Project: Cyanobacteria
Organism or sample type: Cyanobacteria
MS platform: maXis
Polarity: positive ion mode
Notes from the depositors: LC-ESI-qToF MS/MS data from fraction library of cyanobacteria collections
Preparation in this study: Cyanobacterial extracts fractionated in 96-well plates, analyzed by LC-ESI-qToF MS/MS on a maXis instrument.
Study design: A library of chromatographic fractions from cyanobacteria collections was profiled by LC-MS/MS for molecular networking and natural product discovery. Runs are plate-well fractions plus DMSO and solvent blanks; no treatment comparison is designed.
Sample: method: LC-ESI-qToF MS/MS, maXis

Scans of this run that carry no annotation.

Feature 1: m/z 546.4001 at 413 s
large (above 40% of base peak): 291.232 / 403.234 / 520.207 / 529.375 / 530.381 / 546.398. medium (10-40%): 133.084 / 142.059 / 177.052 / 177.086 / 209.116 / 248.206 / 259.174 / 274.996 / 276.249 / 283.166 / 287.985 / 297.163 / 355.659 / 356.177 / 364.151 / 409.291 / 447.177 / 462.218 / 497.181 / 543.350 / 543.833 / 544.425.

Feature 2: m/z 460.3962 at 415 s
large (above 40% of base peak): 460.400. medium (10-40%): 215.090 / 377.196. small (below 10%): 121.066 / 121.101 / 127.039 / 129.080 / 141.128 / 144.106 / 155.180 / 158.117 / 162.113 / 167.054 / 171.055 / 173.094 / 173.130 / 175.150 / 236.149 / 326.268 / 328.223 / 337.162 / 354.724 / 363.178 / 419.187 / 429.282 / 439.207 / 441.318 / 458.387.

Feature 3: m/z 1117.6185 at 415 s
large (above 40% of base peak): 694.368 / 695.370. medium (10-40%): 696.374.

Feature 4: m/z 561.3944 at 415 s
large (above 40% of base peak): 561.394. medium (10-40%): 122.071 / 281.199 / 393.682 / 516.347. small (below 10%): 161.063 / 184.112 / 274.049 / 288.918 / 318.133 / 321.233 / 356.182 / 357.139 / 364.659 / 381.212 / 390.238 / 449.187 / 493.107 / 498.317 / 537.263 / 558.802 / 559.328.

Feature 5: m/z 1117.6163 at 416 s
large (above 40% of base peak): 694.369 / 695.371. medium (10-40%): 696.373.

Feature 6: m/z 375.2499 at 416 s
large (above 40% of base peak): 355.670 / 375.251. medium (10-40%): 105.072 / 356.171. small (below 10%): 111.053 / 132.085 / 149.094 / 150.100 / 189.129 / 215.067 / 228.123 / 228.935 / 229.100 / 237.086 / 237.122 / 259.170 / 272.119 / 275.221 / 277.195 / 297.097 / 348.658 / 351.202 / 356.670 / 357.177 / 357.671 / 369.406 / 371.130 / 373.322.

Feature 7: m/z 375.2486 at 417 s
large (above 40% of base peak): 375.251. medium (10-40%): 355.669 / 356.171 / 356.672. small (below 10%): 98.982 / 105.068 / 122.093 / 145.942 / 182.066 / 193.014 / 199.060 / 206.031 / 213.162 / 230.129 / 244.063 / 252.056 / 257.204 / 265.150 / 268.109 / 274.182 / 289.145 / 307.741 / 315.111 / 332.209 / 333.105 / 335.191 / 357.666 / 372.291.

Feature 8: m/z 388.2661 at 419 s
large (above 40% of base peak): 388.269. small (below 10%): 103.856 / 122.106 / 128.058 / 140.052 / 141.076 / 143.071 / 147.026 / 181.102 / 211.069 / 216.117 / 222.150 / 233.070 / 251.156 / 259.177 / 274.172 / 275.180 / 279.205 / 297.153 / 319.004 / 342.698 / 343.155 / 343.258 / 345.194 / 356.237 / 356.680 / 386.183 / 386.296.

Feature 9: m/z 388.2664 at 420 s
large (above 40% of base peak): 388.266. medium (10-40%): 385.295. small (below 10%): 114.038 / 120.085 / 133.102 / 138.029 / 147.118 / 173.146 / 178.075 / 180.086 / 190.129 / 197.093 / 213.128 / 229.157 / 261.205 / 275.200 / 279.190 / 288.177 / 298.148 / 324.326 / 340.241 / 355.665 / 356.245 / 356.375 / 385.188 / 386.086 / 386.178 / 386.688.

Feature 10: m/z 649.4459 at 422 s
large (above 40% of base peak): 649.449. medium (10-40%): 221.086 / 310.922 / 343.230 / 369.200 / 478.229 / 518.189 / 524.670 / 575.740 / 614.228 / 647.242. small (below 10%): 170.023 / 193.016 / 203.153 / 219.143 / 226.948 / 255.130 / 262.114 / 291.226 / 335.157 / 358.242 / 358.268 / 385.192 / 411.253 / 507.288 / 508.140 / 555.223 / 628.477.

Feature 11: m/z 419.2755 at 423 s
large (above 40% of base peak): 419.277. small (below 10%): 105.071 / 125.060 / 156.031 / 156.143 / 167.077 / 168.072 / 172.137 / 173.007 / 175.071 / 214.915 / 237.104 / 239.180 / 249.160 / 250.192 / 293.142 / 307.193 / 307.259 / 320.143 / 333.160 / 341.203 / 355.160 / 359.203 / 364.139 / 372.842 / 375.183 / 399.342 / 417.757.

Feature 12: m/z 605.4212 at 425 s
large (above 40% of base peak): 605.423. medium (10-40%): 270.310. small (below 10%): 105.070 / 106.068 / 161.091 / 168.105 / 180.062 / 209.114 / 243.211 / 245.158 / 248.212 / 249.198 / 254.142 / 282.128 / 297.239 / 301.145 / 336.934 / 342.370 / 406.252 / 425.330 / 441.162 / 442.715 / 458.916 / 491.861 / 493.319 / 506.213 / 576.266 / 603.841.

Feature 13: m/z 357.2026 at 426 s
large (above 40% of base peak): 355.670 / 357.204. medium (10-40%): 109.103 / 217.080 / 339.680 / 355.282. small (below 10%): 105.072 / 107.013 / 127.116 / 133.070 / 137.093 / 151.037 / 152.043 / 163.149 / 178.064 / 192.077 / 201.127 / 215.146 / 217.012 / 220.069 / 242.209 / 260.107 / 261.109 / 319.242 / 327.189 / 329.324 / 354.269 / 355.217.

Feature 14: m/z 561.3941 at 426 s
large (above 40% of base peak): 561.396. medium (10-40%): 305.134 / 460.213. small (below 10%): 107.050 / 161.129 / 213.124 / 226.951 / 289.226 / 317.268 / 354.091 / 357.195 / 375.213 / 379.190 / 461.259 / 473.232 / 483.252 / 508.782 / 519.219 / 523.117 / 532.251 / 546.186 / 553.752 / 558.308 / 559.313 / 559.471.

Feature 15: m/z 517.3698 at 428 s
large (above 40% of base peak): 517.369. medium (10-40%): 333.003 / 514.273. small (below 10%): 212.175 / 233.173 / 247.147 / 270.025 / 270.316 / 283.993 / 295.163 / 334.931 / 340.120 / 371.179 / 379.194 / 381.189 / 385.180 / 390.737 / 423.095 / 441.065 / 476.111 / 498.490 / 501.356 / 506.225 / 513.677 / 515.235.

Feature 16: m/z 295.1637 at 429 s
large (above 40% of base peak): 295.164. medium (10-40%): 272.165 / 279.228. small (below 10%): 119.093 / 121.105 / 123.071 / 141.059 / 143.083 / 158.965 / 159.082 / 160.135 / 164.065 / 181.079 / 198.140 / 211.066 / 223.103 / 226.953 / 233.220 / 238.036 / 251.206 / 251.240 / 264.138 / 275.082 / 275.197 / 283.158 / 286.181 / 293.175 / 293.210.

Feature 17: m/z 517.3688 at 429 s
large (above 40% of base peak): 517.369. small (below 10%): 93.987 / 144.987 / 158.034 / 160.133 / 188.109 / 189.128 / 190.978 / 221.136 / 255.992 / 270.323 / 289.205 / 311.130 / 345.075 / 351.075 / 385.136 / 399.222 / 411.136 / 472.185 / 472.738 / 514.052 / 514.815 / 515.245 / 515.298.

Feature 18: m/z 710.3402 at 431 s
large (above 40% of base peak): 710.341. medium (10-40%): 708.383. small (below 10%): 127.071 / 154.056 / 203.070 / 212.842 / 237.082 / 293.217 / 330.803 / 358.204 / 375.167 / 377.139 / 386.175 / 407.187 / 411.673 / 419.186 / 454.908 / 496.220 / 498.193 / 562.289 / 564.340 / 580.405 / 639.406 / 666.357 / 679.772 / 707.498 / 708.194 / 708.503.

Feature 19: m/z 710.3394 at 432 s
large (above 40% of base peak): 708.383 / 710.340. medium (10-40%): 482.219 / 483.219. small (below 10%): 156.950 / 159.961 / 231.108 / 237.105 / 249.040 / 264.154 / 304.898 / 355.283 / 369.217 / 389.150 / 401.105 / 421.210 / 431.207 / 474.189 / 498.202 / 544.814 / 577.303 / 581.163 / 587.755 / 593.267 / 596.424 / 611.270 / 677.786 / 707.482.

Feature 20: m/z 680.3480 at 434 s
large (above 40% of base peak): 680.354. medium (10-40%): 136.976 / 366.296 / 468.202 / 470.202 / 563.271. small (below 10%): 92.996 / 132.110 / 170.121 / 171.075 / 213.162 / 226.948 / 301.056 / 335.219 / 343.221 / 355.204 / 375.217 / 389.205 / 469.209 / 480.277 / 547.750 / 581.277 / 592.285 / 606.763 / 619.260 / 623.427 / 678.409 / 678.833.

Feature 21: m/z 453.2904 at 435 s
large (above 40% of base peak): 453.293. medium (10-40%): 450.825. small (below 10%): 147.115 / 150.090 / 161.056 / 179.065 / 193.091 / 216.130 / 220.143 / 232.133 / 243.139 / 247.116 / 273.154 / 300.114 / 315.187 / 319.167 / 342.248 / 345.075 / 351.192 / 355.670 / 367.222 / 386.183 / 394.658 / 399.381 / 405.185 / 407.223 / 434.167 / 451.321.

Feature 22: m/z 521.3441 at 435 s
large (above 40% of base peak): 521.346. small (below 10%): 121.064 / 142.016 / 151.113 / 153.139 / 161.094 / 162.101 / 163.151 / 189.087 / 244.124 / 250.185 / 254.155 / 271.118 / 274.155 / 353.215 / 360.249 / 366.303 / 368.684 / 391.178 / 395.255 / 406.220 / 438.270 / 476.493 / 498.117 / 511.281 / 518.429 / 519.300 / 519.362.

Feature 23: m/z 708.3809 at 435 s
large (above 40% of base peak): 708.384. medium (10-40%): 482.216. small (below 10%): 197.119 / 251.124 / 268.093 / 364.256 / 366.296 / 367.299 / 483.218 / 494.262 / 495.260 / 496.224 / 510.246 / 521.716 / 577.291 / 578.285 / 581.272 / 591.307 / 592.302 / 594.301 / 595.294 / 596.302 / 609.314 / 636.368 / 662.382 / 673.306 / 704.392 / 706.344.

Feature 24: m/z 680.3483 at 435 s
large (above 40% of base peak): 468.194 / 680.355. medium (10-40%): 186.054 / 469.223 / 544.173 / 581.286 / 582.294. small (below 10%): 145.102 / 215.105 / 220.063 / 221.107 / 230.192 / 245.136 / 249.166 / 253.134 / 289.185 / 336.258 / 340.193 / 349.183 / 362.670 / 367.302 / 403.181 / 412.101 / 481.267 / 563.282 / 564.288 / 639.058 / 678.507.

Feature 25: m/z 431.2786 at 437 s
large (above 40% of base peak): 431.279. medium (10-40%): 429.318. small (below 10%): 166.093 / 174.095 / 177.111 / 179.118 / 197.049 / 226.949 / 259.244 / 280.152 / 282.155 / 293.121 / 329.182 / 329.693 / 330.690 / 337.175 / 369.276 / 372.166 / 381.314 / 399.190 / 404.769 / 409.228 / 410.186 / 412.720 / 413.306 / 414.225 / 419.785 / 423.697.

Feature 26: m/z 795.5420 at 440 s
large (above 40% of base peak): 795.544. medium (10-40%): 382.271 / 383.278. small (below 10%): 97.072 / 139.111 / 159.119 / 190.096 / 211.066 / 224.141 / 226.951 / 265.083 / 265.212 / 301.090 / 351.213 / 365.058 / 434.211 / 436.101 / 439.294 / 444.163 / 447.222 / 448.145 / 460.207 / 484.809 / 530.333 / 712.388 / 734.810 / 792.833 / 793.439.

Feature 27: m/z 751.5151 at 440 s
large (above 40% of base peak): 751.517. medium (10-40%): 382.272. small (below 10%): 118.067 / 131.094 / 151.115 / 183.125 / 223.070 / 299.001 / 314.190 / 317.202 / 358.212 / 362.920 / 370.244 / 376.235 / 377.378 / 390.265 / 395.274 / 440.142 / 480.315 / 483.334 / 519.748 / 537.267 / 578.268 / 621.251 / 624.003 / 653.284 / 740.843 / 747.494.

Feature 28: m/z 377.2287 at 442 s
large (above 40% of base peak): 377.231. medium (10-40%): 355.666. small (below 10%): 91.075 / 145.945 / 147.091 / 148.083 / 171.115 / 173.060 / 185.132 / 190.115 / 213.156 / 267.194 / 293.769 / 302.138 / 309.202 / 317.165 / 321.180 / 328.191 / 339.144 / 346.185 / 358.211 / 374.296 / 375.186 / 375.251.

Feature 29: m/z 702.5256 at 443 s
large (above 40% of base peak): 348.288 / 382.272. medium (10-40%): 349.288 / 377.231. small (below 10%): 234.924 / 261.142 / 319.196 / 375.252 / 378.231 / 379.235 / 489.198 / 503.302 / 583.267 / 682.677.

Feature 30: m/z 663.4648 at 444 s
large (above 40% of base peak): 663.467. small (below 10%): 109.061 / 147.026 / 158.992 / 196.064 / 225.034 / 227.033 / 280.339 / 288.918 / 292.910 / 294.275 / 295.098 / 298.087 / 300.159 / 316.149 / 316.181 / 329.209 / 338.167 / 341.200 / 344.270 / 348.286 / 349.291 / 432.245 / 443.825 / 457.161 / 479.240 / 556.111 / 596.979.

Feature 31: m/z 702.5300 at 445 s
large (above 40% of base peak): 348.288 / 377.234 / 382.272. medium (10-40%): 349.290 / 378.231 / 609.321 / 702.538. small (below 10%): 133.084 / 221.122 / 294.227 / 350.286 / 351.143 / 376.282 / 383.281 / 388.142 / 437.262 / 449.217 / 469.275 / 495.580 / 503.304 / 538.308 / 553.289 / 569.288 / 666.379 / 683.457 / 697.405 / 698.441 / 700.478.

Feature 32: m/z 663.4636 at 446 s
large (above 40% of base peak): 663.466. small (below 10%): 47.962 / 177.120 / 195.106 / 219.055 / 225.036 / 226.957 / 252.129 / 317.168 / 335.270 / 348.286 / 349.172 / 349.284 / 360.234 / 381.166 / 421.234 / 453.186 / 459.285 / 465.187 / 477.284 / 520.348 / 522.220 / 558.718 / 593.627 / 659.488 / 659.598 / 661.377 / 661.448.

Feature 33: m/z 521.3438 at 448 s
large (above 40% of base peak): 521.345. small (below 10%): 105.054 / 117.068 / 135.082 / 155.067 / 161.109 / 172.066 / 191.071 / 220.142 / 226.954 / 243.120 / 257.114 / 266.078 / 287.144 / 299.118 / 360.335 / 371.156 / 385.197 / 421.217 / 435.349 / 441.144 / 465.916 / 481.366 / 493.263 / 505.750 / 513.834 / 519.307 / 519.839.

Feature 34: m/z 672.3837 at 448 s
large (above 40% of base peak): 348.287. medium (10-40%): 97.105 / 228.102 / 317.168 / 345.245 / 349.290 / 350.292 / 382.264 / 534.793 / 555.310 / 632.784 / 672.390. small (below 10%): 163.154 / 199.147 / 216.092 / 263.142 / 294.181 / 317.200 / 348.826 / 390.206 / 406.231 / 455.230 / 500.251 / 513.302 / 549.284 / 553.816 / 573.305 / 669.363.

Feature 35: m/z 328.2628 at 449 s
large (above 40% of base peak): 294.279. medium (10-40%): 295.286 / 328.261. small (below 10%): 122.103 / 131.085 / 189.163 / 213.160 / 296.282 / 297.295 / 326.305.

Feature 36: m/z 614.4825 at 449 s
large (above 40% of base peak): 415.252 / 614.485. medium (10-40%): 119.088 / 129.060 / 133.086 / 177.118 / 221.148 / 226.256 / 226.951 / 236.001 / 265.066 / 272.164 / 278.921 / 319.284 / 351.907 / 365.153 / 385.174 / 416.269 / 448.178 / 459.170 / 465.397 / 487.288 / 491.286 / 517.174 / 522.847 / 580.291 / 595.320 / 612.344.

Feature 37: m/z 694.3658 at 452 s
large (above 40% of base peak): 694.366. medium (10-40%): 482.217 / 692.378. small (below 10%): 105.070 / 141.071 / 144.840 / 233.191 / 268.100 / 333.217 / 348.286 / 349.296 / 381.196 / 382.184 / 483.209 / 543.202 / 547.262 / 568.146 / 578.294 / 579.298 / 580.297 / 581.298 / 595.293 / 605.325 / 662.498 / 667.436 / 677.345 / 681.038 / 691.321.

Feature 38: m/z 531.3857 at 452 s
large (above 40% of base peak): 531.385. small (below 10%): 212.082 / 231.083 / 239.072 / 241.064 / 273.111 / 297.183 / 298.062 / 301.892 / 349.179 / 350.185 / 377.204 / 396.252 / 476.805 / 491.277 / 508.206 / 529.318 / 529.792.

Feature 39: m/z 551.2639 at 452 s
large (above 40% of base peak): 551.266. medium (10-40%): 133.086 / 297.182 / 371.229 / 505.261 / 523.267 / 533.255. small (below 10%): 90.980 / 177.112 / 230.113 / 283.171 / 316.186 / 327.206 / 356.740 / 372.240 / 401.268 / 420.139 / 425.275 / 464.215 / 481.249 / 486.665 / 491.326 / 493.344 / 508.264 / 528.016 / 534.252 / 548.300 / 548.399.

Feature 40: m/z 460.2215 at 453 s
large (above 40% of base peak): 460.220. medium (10-40%): 155.025 / 157.026 / 188.108 / 414.217. small (below 10%): 87.956 / 120.080 / 127.028 / 134.073 / 156.023 / 191.145 / 198.096 / 203.145 / 217.108 / 269.201 / 279.193 / 302.099 / 324.132 / 374.203 / 379.240 / 381.204 / 382.257 / 398.168 / 399.129 / 399.201 / 408.227 / 432.682 / 457.261.

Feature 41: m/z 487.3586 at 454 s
large (above 40% of base peak): 487.359. small (below 10%): 135.079 / 173.148 / 183.114 / 216.929 / 252.187 / 266.111 / 278.249 / 280.085 / 299.916 / 304.209 / 305.159 / 342.218 / 383.153 / 392.299 / 396.379 / 405.004 / 426.277 / 427.128 / 442.650 / 465.783 / 484.283 / 485.300 / 485.428.

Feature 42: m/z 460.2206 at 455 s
large (above 40% of base peak): 155.025 / 460.221. medium (10-40%): 157.024. small (below 10%): 90.976 / 91.054 / 105.070 / 106.982 / 123.111 / 129.098 / 145.059 / 156.030 / 158.031 / 166.073 / 178.222 / 206.022 / 222.031 / 253.197 / 267.164 / 279.194 / 294.182 / 297.183 / 333.243 / 337.164 / 348.282 / 414.232 / 414.298 / 444.370 / 453.873.

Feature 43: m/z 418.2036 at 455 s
large (above 40% of base peak): 418.204. medium (10-40%): 216.049 / 356.203 / 373.190 / 400.197. small (below 10%): 188.043 / 193.196 / 197.088 / 209.044 / 217.050 / 227.089 / 231.070 / 245.055 / 246.097 / 262.049 / 276.197 / 281.159 / 287.074 / 320.969 / 334.210 / 345.208 / 351.124 / 357.204 / 368.890 / 371.671 / 401.209 / 404.204 / 416.277.

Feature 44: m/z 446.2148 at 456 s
large (above 40% of base peak): 446.217. medium (10-40%): 443.334 / 444.338. small (below 10%): 99.031 / 105.072 / 162.108 / 183.074 / 216.119 / 257.143 / 262.165 / 275.181 / 319.061 / 321.258 / 325.230 / 330.202 / 331.226 / 343.181 / 348.280 / 357.177 / 366.244 / 392.396 / 415.231 / 416.257 / 419.190 / 427.325 / 430.794 / 443.274 / 444.279.

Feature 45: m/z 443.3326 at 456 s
large (above 40% of base peak): 443.335. small (below 10%): 97.039 / 107.085 / 133.059 / 147.111 / 149.101 / 157.002 / 159.114 / 166.070 / 195.109 / 212.103 / 220.941 / 223.038 / 248.130 / 268.174 / 288.918 / 301.211 / 305.900 / 313.278 / 346.244 / 353.204 / 365.332 / 377.089 / 380.257 / 397.165 / 411.262 / 425.387 / 441.323.

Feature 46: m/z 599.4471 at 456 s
large (above 40% of base peak): 599.451. medium (10-40%): 311.258. small (below 10%): 105.074 / 169.105 / 174.027 / 193.091 / 193.118 / 243.944 / 251.124 / 256.158 / 261.241 / 280.152 / 285.249 / 291.157 / 312.259 / 329.248 / 353.189 / 385.241 / 415.255 / 438.386 / 513.096 / 513.980 / 518.398 / 567.356 / 585.316 / 596.424 / 597.332 / 597.791.

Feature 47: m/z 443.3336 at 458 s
large (above 40% of base peak): 443.334. small (below 10%): 142.075 / 146.995 / 164.928 / 185.126 / 192.137 / 205.203 / 222.981 / 229.127 / 231.171 / 235.268 / 261.135 / 283.232 / 317.721 / 324.985 / 329.196 / 331.179 / 336.231 / 336.338 / 338.708 / 360.082 / 362.662 / 367.210 / 437.315 / 437.827 / 440.190 / 440.328 / 441.337.

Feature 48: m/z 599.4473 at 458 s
large (above 40% of base peak): 599.449. medium (10-40%): 311.257. small (below 10%): 154.066 / 219.178 / 222.090 / 223.100 / 231.138 / 235.128 / 236.151 / 258.184 / 267.132 / 281.176 / 296.151 / 313.256 / 319.128 / 335.164 / 338.876 / 430.231 / 432.323 / 471.112 / 488.150 / 519.109 / 529.284 / 583.872 / 586.799 / 596.309 / 597.301 / 597.848.

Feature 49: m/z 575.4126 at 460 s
large (above 40% of base peak): 575.412. medium (10-40%): 125.138 / 379.396 / 380.394. small (below 10%): 126.135 / 135.001 / 137.135 / 139.151 / 153.163 / 191.074 / 234.129 / 237.138 / 246.162 / 252.196 / 267.259 / 269.120 / 285.037 / 317.087 / 362.379 / 367.378 / 398.427 / 416.427 / 423.210 / 449.246 / 457.233 / 509.285 / 552.278 / 557.458.

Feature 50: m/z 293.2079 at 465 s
large (above 40% of base peak): 143.046 / 293.209. medium (10-40%): 144.051 / 160.132 / 263.105. small (below 10%): 107.081 / 137.062 / 142.995 / 158.964 / 161.060 / 187.002 / 207.040 / 209.084 / 223.120 / 224.126 / 232.125 / 236.935 / 246.130 / 248.073 / 257.142 / 283.044 / 287.167 / 291.158.

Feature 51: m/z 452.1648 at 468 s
large (above 40% of base peak): 250.009 / 452.166. medium (10-40%): 222.012 / 251.010 / 252.003 / 390.164 / 391.167 / 392.163 / 434.158 / 436.154. small (below 10%): 186.053 / 244.054 / 249.001 / 256.085 / 257.079 / 263.011 / 276.018 / 277.029 / 278.039 / 292.056 / 293.994 / 322.066 / 334.096 / 337.241 / 354.184 / 378.090 / 416.152 / 435.167.
